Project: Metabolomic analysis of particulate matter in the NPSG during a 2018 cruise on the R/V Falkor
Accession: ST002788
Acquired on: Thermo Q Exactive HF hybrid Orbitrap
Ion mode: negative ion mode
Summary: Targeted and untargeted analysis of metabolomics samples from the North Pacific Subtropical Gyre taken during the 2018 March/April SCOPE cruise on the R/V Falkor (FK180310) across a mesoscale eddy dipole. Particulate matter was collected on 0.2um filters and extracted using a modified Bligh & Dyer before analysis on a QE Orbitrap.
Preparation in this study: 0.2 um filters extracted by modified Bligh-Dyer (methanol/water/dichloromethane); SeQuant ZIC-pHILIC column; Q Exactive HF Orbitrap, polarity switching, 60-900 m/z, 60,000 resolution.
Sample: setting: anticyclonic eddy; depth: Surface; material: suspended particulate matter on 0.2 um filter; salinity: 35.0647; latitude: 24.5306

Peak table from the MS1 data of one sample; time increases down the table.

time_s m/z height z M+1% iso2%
621 162.066 1.5e5 - - -
621 93.008 1.4e5 - - -
621 198.078 1.4e5 - - -
621 147.067 1.3e5 - - -
621 124.051 1.3e5 - - -
622 140.965 3.9e5 - - -
622 61.027 2.3e5 - - -
622 74.024 1.4e5 - - -
623 60.869 5.7e5 - - -
623 60.980 1.6e5 - - -
624 61.002 6.6e5 - - -
624 95.979 2.8e5 - - -
624 196.025 1.7e5 - - -
624 289.129 1.6e5 - - -
624 227.322 1.6e5 - - -
624 333.156 1.4e5 - - -
624 128.034 9.6e4 - - -
625 284.268 2.3e5 - - -
625 135.970 2.5e5 - - -
625 198.955 1.3e5 - - -
626 60.983 6.8e5 - - -
627 82.029 2.9e5 - - -
627 186.078 2.2e5 - - -
627 110.035 1.7e5 - - -
627 111.019 1.0e5 - - -
627 273.098 9.6e4 - - -
627 137.035 9.6e4 - - -
628 76.969 5.4e5 - - -
628 60.869 5.3e5 - - -
628 127.896 1.0e5 - - -
629 147.029 4.2e5 - - -
629 263.114 1.3e5 - - -
630 217.108 1.2e5 - - -
630 111.055 1.1e5 - - -
631 191.975 2.5e5 - - -
632 60.947 2.8e5 - - -
634 96.008 1.2e5 - - -
635 96.976 1.7e5 - - -
635 60.870 4.7e5 - - -
635 185.154 1.1e5 - - -
636 60.974 1.6e5 - - -
636 350.867 9.0e4 - - -
637 61.010 1.4e5 - - -
637 60.016 1.2e5 - - -
637 217.071 9.6e4 - - -
637 121.040 9.5e4 - - -
638 61.027 2.2e5 - - -
639 351.041 5.5e5 - - -
639 60.869 5.5e5 - - -
639 116.019 1.5e5 - - -
640 84.008 1.7e5 - - -
640 227.201 1.1e5 - - -
641 192.972 2.8e5 - - -
641 83.993 1.1e5 - - -
642 134.960 3.3e5 - - -
642 166.054 2.0e5 - - -
642 273.098 9.8e4 - - -
642 207.953 8.5e4 - - -
643 172.957 2.5e5 - - -
643 144.056 1.1e5 - - -
643 249.098 8.9e4 - - -
644 154.947 1.1e5 - - -
644 201.113 1.0e5 - - -
644 61.017 2.0e5 - - -
645 101.023 2.4e5 - - -
645 133.051 1.5e5 - - -
645 198.078 1.3e5 - - -
645 147.066 8.8e4 - - -
647 60.974 1.5e5 - - -
648 97.065 1.7e5 - - -
648 94.963 1.3e5 - - -
649 122.035 2.3e5 - - -
649 128.034 2.3e5 - - -
649 317.055 1.9e5 - - -
649 60.976 1.3e5 - - -
649 162.066 1.3e5 - - -
649 194.996 9.5e4 - - -
649 217.108 8.7e4 - - -
650 61.009 1.5e5 - - -
650 227.318 1.4e5 - - -
650 110.035 1.2e5 - - -
651 186.025 2.9e5 - - -
651 102.055 1.8e5 - - -
651 61.009 1.2e5 - - -
652 208.950 1.1e5 - - -
653 135.944 9.5e4 - - -
654 158.007 1.5e5 - - -
654 61.001 5.5e5 - - -
654 129.018 4.6e5 - - -
654 121.051 3.0e5 - - -
654 213.149 1.6e5 - - -
654 186.078 1.3e5 - - -
655 109.040 6.9e5 - - -
655 91.029 3.9e5 - - -
655 99.044 2.8e5 - - -
655 65.013 2.2e5 - - -
655 61.027 2.2e5 - - -
655 133.051 1.4e5 - - -
655 99.019 1.2e5 - - -
655 155.070 1.1e5 - - -
655 136.076 9.7e4 - - -
655 350.867 9.4e4 - - -
655 273.098 9.3e4 - - -
656 60.869 4.8e5 - - -
656 375.119 2.1e5 - - -
656 94.913 1.7e5 - - -
656 153.018 1.1e5 - - -
656 271.119 9.9e4 - - -
657 185.154 1.1e5 - - -
657 160.978 9.0e4 - - -
658 337.906 6.9e5 - - -
658 125.899 2.8e5 - - -
658 389.126 2.5e5 - - -
658 114.019 9.4e4 - - -
658 157.000 8.9e4 - - -
659 352.146 2.6e5 - - -
659 117.003 1.3e5 - - -
659 256.947 1.2e5 - - -
659 307.140 1.0e5 - - -
659 227.202 9.6e4 - - -
659 138.019 9.5e4 - - -
660 61.027 2.6e5 - - -
660 273.135 1.4e5 - - -
661 61.115 5.7e5 - - -
661 60.869 5.2e5 - - -
661 152.970 1.3e5 - - -
662 179.055 8.1e4 - - -
664 127.039 2.9e5 - - -
665 111.044 9.2e4 - - -
666 131.034 5.7e5 - - -
666 191.056 4.4e5 - - -
666 132.029 3.0e5 - - -
666 61.009 1.2e5 - - -
667 61.036 2.2e5 - - -
667 171.138 1.9e5 - - -
667 103.998 1.6e5 - - -
667 155.071 1.0e5 - - -
667 184.007 8.5e4 - - -
668 61.002 5.2e5 - - -
668 156.942 4.9e5 - - -
668 61.017 3.6e5 - - -
668 198.956 1.1e5 - - -
668 127.896 9.7e4 - - -
670 227.318 2.0e5 - - -
671 149.962 1.7e5 - - -
671 61.008 1.3e5 - - -
671 112.998 1.1e5 - - -
672 87.044 3.5e5 - - -
672 60.974 1.6e5 - - -
672 135.982 1.5e5 - - -
672 208.949 1.3e5 - - -
672 60.976 1.2e5 - - -
672 168.004 9.1e4 - - -
672 207.953 8.5e4 - - -
673 146.071 1.4e5 - - -
674 190.974 5.5e5 - - -
674 185.082 2.0e5 - - -
674 198.078 1.5e5 - - -
674 97.040 1.2e5 - - -
675 92.024 4.0e5 - - -
675 157.051 3.9e5 - - -
675 105.045 3.6e5 - - -
675 118.040 3.5e5 - - -
675 68.013 3.5e5 - - -
675 163.062 3.3e5 - - -
675 150.066 2.7e5 - - -
675 65.997 2.5e5 - - -
675 138.066 1.4e5 - - -
675 185.154 1.2e5 - - -
675 213.089 1.1e5 - - -
675 123.019 1.0e5 - - -
675 96.055 1.0e5 - - -
675 111.019 9.5e4 - - -
677 171.067 3.2e5 - - -
677 152.034 1.2e5 - - -
677 136.076 9.2e4 - - -
678 60.967 6.1e5 - - -
678 60.869 5.0e5 - - -
678 189.040 2.6e5 - - -
678 94.963 1.2e5 - - -
678 152.046 8.7e4 - - -
678 119.060 8.0e4 - - -
679 152.970 8.7e4 - - -
680 146.035 8.4e4 - - -
681 61.017 6.5e5 - - -
681 208.950 1.0e5 - - -
681 233.103 9.2e4 - - -
682 60.957 2.8e5 - - -
682 60.980 1.9e5 - - -
682 199.097 1.1e5 - - -
682 206.952 3.1e5 - - -
683 68.013 5.9e5 - - -
683 136.051 5.3e5 - - -
684 201.113 1.4e5 - - -
684 217.108 1.0e5 - - -
685 160.978 9.7e4 - - -
687 245.103 1.0e5 - - -
687 180.957 8.4e4 - - -
688 73.028 5.2e5 - - -
688 89.013 8.5e4 - - -
689 77.053 2.5e5 - - -
689 60.974 1.4e5 - - -
689 142.962 1.1e5 - - -
690 83.993 1.4e5 - - -
690 135.944 1.1e5 - - -
691 134.035 6.7e5 - - -
691 122.035 6.6e5 - - -
691 120.056 5.8e5 - - -
691 81.045 5.7e5 - - -
691 163.062 5.3e5 - - -
691 130.040 5.1e5 - - -
691 150.066 5.1e5 - - -
691 60.869 5.0e5 - - -
691 110.035 5.0e5 - - -
691 157.051 4.9e5 - - -
691 107.024 4.6e5 - - -
691 105.045 4.4e5 - - -
691 108.019 4.3e5 - - -
691 86.024 4.2e5 - - -
691 82.040 4.1e5 - - -
691 186.078 3.7e5 - - -
691 177.077 3.3e5 - - -
691 138.066 3.2e5 - - -
691 124.051 3.2e5 - - -
691 162.066 3.1e5 - - -
691 98.024 3.0e5 - - -
691 149.046 3.0e5 - - -
691 97.040 2.9e5 - - -
691 189.077 2.9e5 - - -
691 147.066 2.9e5 - - -
691 99.019 2.8e5 - - -
691 177.040 2.6e5 - - -
691 93.008 2.5e5 - - -
691 146.071 2.2e5 - - -
691 116.024 2.0e5 - - -
691 96.008 1.9e5 - - -
691 144.056 1.9e5 - - -
691 114.018 1.9e5 - - -
691 198.078 1.8e5 - - -
691 74.024 1.7e5 - - -
691 149.994 1.5e5 - - -
691 146.035 1.4e5 - - -
691 174.940 1.2e5 - - -
691 207.953 9.6e4 - - -
691 317.161 9.0e4 - - -
691 183.066 8.2e4 - - -
692 61.027 2.3e5 - - -
692 219.175 2.1e5 - - -
692 127.896 9.2e4 - - -
693 233.103 1.3e5 - - -
693 227.201 1.2e5 - - -
694 214.070 3.7e5 - - -
694 560.875 1.0e5 - - -
695 152.034 8.3e4 - - -
696 256.947 1.6e5 - - -
697 102.988 3.1e5 - - -
697 61.027 2.5e5 - - -
698 90.009 1.9e5 - - -
698 138.066 1.2e5 - - -
698 160.978 1.1e5 - - -
698 188.954 1.0e5 - - -
699 160.051 1.7e5 - - -
700 131.035 3.0e5 - - -
701 144.056 1.3e5 - - -
701 71.013 8.3e4 - - -
701 171.015 2.5e5 - - -
701 61.009 1.6e5 - - -
702 148.032 1.0e5 - - -
702 127.896 8.7e4 - - -
703 66.009 2.4e5 - - -
703 198.078 1.3e5 - - -
703 65.997 1.2e5 - - -
704 111.019 1.3e5 - - -
705 61.004 1.2e5 - - -
705 60.977 1.2e5 - - -
707 143.107 3.0e5 - - -
708 133.040 1.0e5 - - -
708 157.000 9.5e4 - - -
709 60.869 5.4e5 - - -
709 152.947 1.2e5 - - -
710 135.982 1.4e5 - - -
711 149.046 1.3e5 - - -
711 333.156 1.2e5 - - -
711 83.049 1.1e5 - - -
711 128.034 9.0e4 - - -
711 239.106 8.7e4 - - -
711 136.076 8.3e4 - - -
711 113.035 8.2e4 - - -
712 60.967 4.4e5 - - -
713 346.872 5.8e5 - - -
713 172.976 4.3e5 - - -
713 142.962 3.7e5 - - -
713 132.867 3.4e5 - - -
713 114.985 2.3e5 - - -
713 60.957 1.8e5 - - -
713 188.954 1.3e5 - - -
714 149.962 1.8e5 - - -
715 129.018 3.8e5 - - -
715 124.051 2.2e5 - - -
715 217.108 1.0e5 - - -
716 141.965 3.1e5 - - -
716 131.035 2.7e5 - - -
716 61.027 2.6e5 - - -
716 177.077 2.0e5 - - -
716 198.956 1.8e5 - - -
716 90.009 1.5e5 - - -
716 60.978 1.3e5 - - -
718 560.876 1.5e5 - - -
719 339.904 3.1e5 - - -
719 117.055 1.1e5 - - -
720 60.869 5.9e5 - - -
720 116.928 8.2e4 - - -
720 160.978 1.1e5 - - -
721 174.974 1.1e5 - - -
722 61.001 6.9e5 - - -
722 101.034 1.6e5 - - -
722 155.070 1.3e5 - - -
722 96.056 1.0e5 - - -
722 152.046 1.0e5 - - -
723 157.086 1.6e5 - - -
723 60.979 1.4e5 - - -
723 111.044 1.0e5 - - -
725 61.002 2.9e5 - - -
725 129.091 2.0e5 - - -
725 65.997 1.9e5 - - -
725 125.035 1.4e5 - - -
725 113.060 1.2e5 - - -
725 100.039 7.8e4 - - -
726 92.959 5.6e5 - - -
726 165.018 5.3e5 - - -
726 173.008 2.4e5 - - -
726 227.321 1.9e5 - - -
726 83.993 1.5e5 - - -
727 65.013 3.9e5 - - -
727 99.019 2.1e5 - - -
727 111.019 1.5e5 - - -
727 111.055 1.3e5 - - -
727 97.039 1.3e5 - - -
727 127.896 1.2e5 - - -
728 60.869 5.4e5 - - -
728 61.027 2.6e5 - - -
728 83.049 9.5e4 - - -
728 152.970 8.2e4 - - -
729 94.913 1.9e5 - - -
729 133.040 1.1e5 - - -
729 116.024 8.1e4 - - -
730 231.087 1.1e5 - - -
730 117.055 9.6e4 - - -
731 82.029 4.0e5 - - -
731 93.033 2.8e5 - - -
731 101.060 2.7e5 - - -
731 96.008 1.6e5 - - -
731 160.978 1.2e5 - - -
733 317.161 8.0e4 - - -
734 60.869 5.3e5 - - -
734 61.027 2.6e5 - - -
735 115.003 1.3e5 - - -
735 333.156 1.1e5 - - -
737 65.013 4.1e5 - - -
737 66.009 3.0e5 - - -
737 150.959 2.3e5 - - -
737 108.019 2.1e5 - - -
737 60.974 1.6e5 - - -
737 63.999 1.2e5 - - -
737 128.034 8.4e4 - - -
738 61.017 5.9e5 - - -
738 133.013 4.6e5 - - -
738 185.154 1.0e5 - - -
739 60.967 2.0e5 - - -
739 136.076 1.3e5 - - -
739 72.008 9.6e4 - - -
742 219.087 1.3e5 - - -
742 184.007 9.1e4 - - -
743 60.869 6.0e5 - - -
743 273.134 8.8e4 - - -
744 111.055 1.9e5 - - -
744 137.035 1.7e5 - - -
744 158.007 1.4e5 - - -
744 243.124 1.3e5 - - -
744 60.016 1.2e5 - - -
745 94.963 1.2e5 - - -
746 71.013 1.2e5 - - -
747 66.009 2.3e5 - - -
747 172.957 9.4e4 - - -
748 149.994 1.6e5 - - -
748 112.998 9.9e4 - - -
748 155.070 9.7e4 - - -
749 148.051 6.4e5 - - -
749 120.056 6.0e5 - - -
749 131.035 5.8e5 - - -
749 157.051 5.5e5 - - -
749 171.067 5.2e5 - - -
749 130.040 5.1e5 - - -
749 118.040 5.1e5 - - -
749 105.045 4.5e5 - - -
749 134.035 4.5e5 - - -
749 159.066 4.5e5 - - -
749 163.062 4.3e5 - - -
749 175.062 3.7e5 - - -
749 122.035 3.7e5 - - -
